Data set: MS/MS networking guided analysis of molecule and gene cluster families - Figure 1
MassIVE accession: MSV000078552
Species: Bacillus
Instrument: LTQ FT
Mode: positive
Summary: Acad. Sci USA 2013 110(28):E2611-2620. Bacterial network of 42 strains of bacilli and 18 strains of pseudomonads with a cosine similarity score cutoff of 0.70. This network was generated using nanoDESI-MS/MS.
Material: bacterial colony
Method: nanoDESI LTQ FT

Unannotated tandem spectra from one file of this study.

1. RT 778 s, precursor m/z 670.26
345.144 73
347.179 392
417.229 89
426.247 70
480.403 61
498.358 145
507.284 146
508.147 71
509.197 1000
525.244 99
527.307 182
569.331 76
570.363 74
579.316 134
580.479 60
588.422 123
607.373 84
609.342 76
610.286 77
611.408 64
625.087 166
626.232 65
633.256 76
651.342 694
652.374 320
653.336 128
660.165 410
661.100 66

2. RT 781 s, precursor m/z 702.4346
527.325 90
538.469 91
539.382 161
554.430 85
569.370 100
570.480 104
571.497 97
582.163 101
586.370 106
587.480 98
588.408 95
609.207 106
639.624 91
640.713 95
642.301 205
644.418 198
657.398 206
658.421 135
665.354 136
666.335 75
669.739 92
671.209 124
674.302 95
683.288 1000
684.321 555
685.269 259
692.114 325
692.991 123

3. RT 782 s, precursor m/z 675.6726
331.190 210
332.204 237
333.250 236
338.370 764
467.180 186
494.314 138
512.209 128
514.446 127
526.330 127
527.328 137
528.276 243
543.345 143
545.291 216
554.147 124
555.240 125
559.398 127
612.226 174
614.272 136
630.384 178
631.412 126
632.375 177
639.361 188
645.038 116
656.279 954
657.321 1000
658.341 513
665.589 155
666.667 179

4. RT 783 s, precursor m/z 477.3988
226.205 71
278.006 188
305.341 65
314.231 119
315.305 77
316.262 153
329.325 64
333.254 78
344.240 46
347.166 123
348.215 55
364.348 47
365.312 97
369.431 50
386.151 47
387.232 1000
405.256 161
415.414 49
431.339 59
432.353 102
433.336 60
434.431 62
440.313 76
458.197 1000
459.244 648
460.260 100
467.199 107
467.980 173

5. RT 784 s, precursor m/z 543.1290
364.420 80
365.203 1000
366.160 58
373.368 56
382.185 58
383.169 80
398.325 56
413.220 80
415.279 48
421.265 69
430.511 77
439.304 101
454.150 57
455.198 53
485.103 56
486.380 51
497.880 46
500.246 69
508.302 57
509.276 78
514.854 53
526.238 457
527.267 418
528.281 171
531.929 103
535.012 296
535.765 105
536.530 108

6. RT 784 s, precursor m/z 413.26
281.173 123
282.129 182
283.191 101
299.233 273
300.328 109
301.227 910
302.172 97
311.274 104
322.265 248
323.291 142
324.251 83
330.157 300
350.304 120
351.237 104
352.130 176
353.320 289
367.218 112
368.329 139
369.289 123
376.133 139
377.225 106
394.215 717
395.266 1000
396.280 361
397.249 81
400.855 97
404.491 326
406.422 85

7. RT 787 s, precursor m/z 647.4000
304.381 110
319.272 125
418.334 70
462.269 80
483.376 102
484.426 103
485.361 110
499.454 89
500.560 73
513.294 92
515.384 87
517.308 98
526.223 90
527.278 334
531.482 115
556.425 74
557.338 73
586.318 80
587.319 84
589.325 74
602.363 129
603.204 121
610.215 95
628.351 1000
629.387 789
630.387 138
637.223 112
638.146 291

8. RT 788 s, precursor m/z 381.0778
140.092 88
180.148 224
202.173 564
203.138 444
221.195 94
237.213 108
250.237 237
252.229 96
253.143 110
263.218 124
268.177 118
269.228 123
272.240 112
284.207 99
309.330 107
320.264 114
322.302 175
338.207 177
339.285 246
340.089 120
355.203 92
364.215 1000
365.242 704
366.358 351
370.966 86
373.021 254
374.024 626
374.940 144

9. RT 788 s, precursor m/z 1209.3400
667.265 175
671.552 158
689.095 161
705.198 358
785.366 178
865.941 178
867.419 339
868.401 312
925.896 212
934.512 152
954.317 156
956.610 218
966.339 293
988.145 216
1017.120 218
1043.768 356
1083.600 155
1154.744 187
1161.859 151
1163.990 227
1171.736 252
1185.745 236
1186.405 365
1187.914 289
1189.064 557
1190.396 1000
1191.260 525
1198.783 330

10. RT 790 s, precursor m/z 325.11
162.118 76
211.208 45
288.175 152
306.130 1000
307.193 122
315.359 85

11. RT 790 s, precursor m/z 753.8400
267.134 161
411.207 201
429.191 482
509.408 239
526.486 161
527.420 181
555.095 887
573.107 267
589.239 323
593.383 255
607.197 196
636.333 161
639.344 171
653.479 155
663.623 158
708.296 225
709.302 204
710.340 234
713.871 166
718.149 266
731.856 168
734.389 182
735.551 1000
736.407 875
740.516 188
743.462 165
744.685 262
745.431 314

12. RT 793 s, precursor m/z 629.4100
449.149 99
466.441 258
467.225 315
482.394 86
496.333 81
497.271 89
499.384 153
500.345 117
508.220 121
509.305 267
510.276 127
513.265 169
514.255 134
529.357 135
538.276 83
539.352 89
568.487 182
569.235 347
570.271 170
583.288 99
584.272 226
585.532 153
592.402 133
593.459 149
610.243 870
611.276 1000
612.312 281
619.431 419
